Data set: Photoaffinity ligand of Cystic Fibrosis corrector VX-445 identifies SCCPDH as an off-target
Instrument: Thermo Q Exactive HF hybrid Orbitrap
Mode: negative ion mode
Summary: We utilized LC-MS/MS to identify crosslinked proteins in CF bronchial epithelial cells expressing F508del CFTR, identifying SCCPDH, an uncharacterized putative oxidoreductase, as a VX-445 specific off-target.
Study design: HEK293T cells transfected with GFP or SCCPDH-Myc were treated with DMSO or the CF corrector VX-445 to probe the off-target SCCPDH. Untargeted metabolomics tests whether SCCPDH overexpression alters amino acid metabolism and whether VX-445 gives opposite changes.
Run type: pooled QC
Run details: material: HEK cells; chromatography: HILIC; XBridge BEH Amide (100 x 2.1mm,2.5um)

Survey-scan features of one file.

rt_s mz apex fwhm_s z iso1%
466 347.103 2.5e4 4 - -
466 511.079 2.4e4 7 - -
467 134.017 3.7e4 8 - -
467 307.034 2.6e4 3 - -
467 348.034 2.4e4 4 - -
467 168.990 2.3e5 3 - -
467 285.000 4.3e4 11 - -
467 287.986 2.7e4 5 - -
467 220.987 4.3e4 9 - -
467 153.000 3.2e4 10 - -
468 145.065 2.8e4 1 - -
468 452.171 4.0e4 5 - -
468 317.006 3.4e4 12 - -
468 367.003 3.0e4 8 - -
468 538.035 2.8e4 5 - -
468 168.027 7.0e4 11 - -
468 202.997 6.0e4 8 - -
468 115.003 5.9e4 16 - -
468 331.046 4.9e4 7 - -
468 185.006 4.6e4 9 - -
468 235.003 4.5e4 10 - -
469 118.050 1.3e5 5 - -
469 147.042 1.0e5 6 - -
469 484.116 5.4e4 7 - -
469 232.931 2.8e4 18 - -
469 266.004 1.1e5 9 - -
469 129.018 5.5e4 5 - -
469 267.010 3.9e4 9 - -
469 333.018 2.8e4 5 - -
469 170.990 1.2e5 9 - -
469 293.099 1.1e5 6 1 16
469 316.084 8.3e4 7 - -
469 244.022 7.8e4 7 - -
469 316.044 6.2e4 7 - -
469 187.941 4.8e4 18 - -
469 349.018 4.2e4 6 - -
469 188.981 3.4e4 11 - -
469 390.870 2.5e4 9 - -
469 463.022 2.5e4 4 - -
470 245.971 9.0e4 8 - -
470 359.045 6.4e4 9 - -
470 420.199 6.0e4 4 1 26
470 338.026 6.0e4 9 - -
470 346.010 5.8e4 6 - -
470 183.970 5.7e4 6 - -
470 435.039 4.4e4 8 - -
470 338.066 3.9e4 6 - -
470 343.994 3.7e4 5 - -
470 449.006 2.7e4 2 - -
470 112.985 2.1e5 4 - -
470 347.018 1.0e5 6 1 10
470 506.098 4.5e4 8 - -
470 240.051 2.7e4 3 - -
470 431.015 2.7e4 8 - -
470 451.003 2.5e4 6 - -
470 286.974 1.1e5 9 - -
470 94.995 5.5e4 5 - -
470 331.055 2.9e4 6 - -
470 299.016 2.8e4 10 - -
471 78.959 1.7e5 2 - -
471 191.019 1.3e5 8 - -
471 371.000 2.9e4 7 - -
471 515.045 2.5e4 4 - -
471 369.000 5.4e4 9 - -
471 252.994 3.4e4 9 - -
471 516.053 2.9e4 6 - -
471 214.033 5.8e4 10 - -
471 74.025 5.2e4 5 - -
471 414.078 7.6e4 4 1 16
472 171.006 3.2e4 4 - -
472 436.060 3.3e4 4 - -
473 202.997 4.9e4 4 - -
473 415.041 2.9e4 4 - -
473 437.023 2.5e4 3 - -
473 491.094 2.7e4 3 - -
474 231.023 2.8e4 4 - -
474 963.486 2.5e4 7 - -
474 147.048 2.1e5 1 - -
474 243.027 2.8e4 6 - -
475 403.148 5.7e4 5 1 16
476 131.045 2.2e5 2 - -
476 963.987 2.5e4 6 - -
477 113.035 4.2e4 5 - -
477 135.029 1.3e5 10 - -
477 354.072 3.1e4 6 - -
478 217.083 4.1e4 4 - -
478 195.007 6.8e4 2 - -
478 199.033 2.6e4 6 - -
479 88.040 2.5e4 7 - -
479 370.088 4.7e4 6 - -
480 195.008 9.8e4 4 - -
483 116.928 9.5e4 12 - -
483 190.928 4.8e4 24 - -
485 146.938 3.2e4 26 - -
485 91.030 2.6e4 13 - -
485 383.114 6.0e4 6 1 19
487 131.082 1.4e5 5 - -
487 174.088 1.1e5 5 1 7
487 146.965 4.9e4 9 - -
487 134.865 3.2e4 17 - -
487 242.076 2.7e4 4 - -
488 132.867 9.8e4 17 - -
488 203.067 3.4e4 6 - -
489 134.864 5.6e4 17 - -
490 136.862 2.5e4 16 - -
490 238.994 6.2e4 4 - -
490 365.002 2.9e4 3 - -
491 282.036 3.1e4 4 - -
491 386.062 6.5e4 3 1 12
491 343.020 1.5e5 3 1 8
491 106.040 5.4e4 1 - -
492 270.931 3.8e4 8 - -
492 500.072 4.2e4 4 - -
492 228.996 2.5e4 3 - -
493 521.132 2.0e5 4 1 18
493 138.984 1.2e5 3 - -
493 686.142 3.9e4 6 - -
494 131.045 2.9e4 4 - -
494 228.996 2.6e4 1 - -
495 128.034 1.9e5 2 - -
495 191.019 1.5e5 4 - -
495 309.084 2.9e4 6 - -
496 920.246 3.8e4 4 - -
496 78.959 1.2e5 1 - -
496 231.931 2.0e5 23 1 7
496 187.941 5.6e4 17 - -
496 220.987 4.0e4 14 - -
496 306.060 3.2e4 6 - -
496 170.990 1.0e5 13 - -
496 202.997 7.4e4 7 - -
496 942.227 2.8e4 3 - -
497 308.080 2.2e5 7 - -
497 635.143 1.5e5 7 - -
497 288.066 5.3e4 6 - -
497 235.003 5.3e4 12 - -
497 406.001 8.0e4 6 - -
497 476.074 5.8e4 4 - -
497 447.004 4.7e4 5 - -
497 413.025 2.5e4 9 - -
497 94.995 6.0e4 11 - -
497 254.078 3.6e4 6 - -
497 188.981 3.0e4 17 - -
497 390.870 2.8e4 9 - -
497 217.012 2.6e4 9 - -
497 272.089 2.1e5 7 1 16
497 307.074 1.7e5 7 - -
497 76.521 1.3e5 7 - -
497 615.155 9.9e4 5 - -
497 367.003 3.2e4 13 - -
497 355.020 3.0e4 8 - -
497 232.931 2.7e4 16 - -
498 215.032 2.1e5 2 - -
498 76.521 6.2e4 7 - -
498 302.991 3.0e4 3 - -
498 667.080 2.6e4 6 - -
498 115.003 5.6e4 18 - -
498 168.980 5.2e4 7 - -
498 267.010 4.9e4 12 - -
498 323.014 3.3e4 8 - -
498 636.146 3.2e4 8 - -
498 249.019 2.6e4 10 - -
498 499.003 2.5e4 5 - -
498 481.013 2.4e4 13 - -
498 351.070 1.5e5 4 1 10
498 404.053 1.0e5 5 1 13
498 211.005 5.0e4 5 - -
498 106.040 5.0e4 2 - -
498 252.994 4.9e4 12 - -
498 349.013 4.2e4 11 - -
498 185.006 4.0e4 10 - -
498 276.991 2.6e4 1 - -
498 154.027 2.5e4 5 - -
498 302.052 1.5e5 7 - -
498 359.996 5.4e4 4 1 26
498 125.024 5.2e4 6 - -
498 278.981 4.4e4 5 - -
498 88.988 3.1e4 4 - -
498 424.032 2.5e4 4 - -
499 87.009 1.1e5 6 - -
499 153.000 7.9e4 7 - -
499 700.157 6.3e4 4 1 30
499 118.050 5.4e4 11 - -
499 652.212 3.9e4 4 - -
499 291.049 3.8e4 5 - -
499 120.993 3.6e4 7 - -
499 311.000 2.6e4 8 - -
499 152.996 2.5e4 18 - -
499 138.984 2.4e5 3 - -
499 116.928 2.2e5 5 - -
499 167.996 1.6e5 3 - -
499 168.990 9.9e4 5 - -
499 229.011 9.9e4 1 - -
499 166.974 5.5e4 6 - -
499 285.000 4.7e4 12 - -
499 463.022 2.9e4 13 - -
499 243.012 2.6e4 4 - -
499 191.019 2.5e5 9 - -
499 277.033 1.3e5 4 - -
499 141.019 4.3e4 3 - -
499 261.003 4.1e4 8 - -
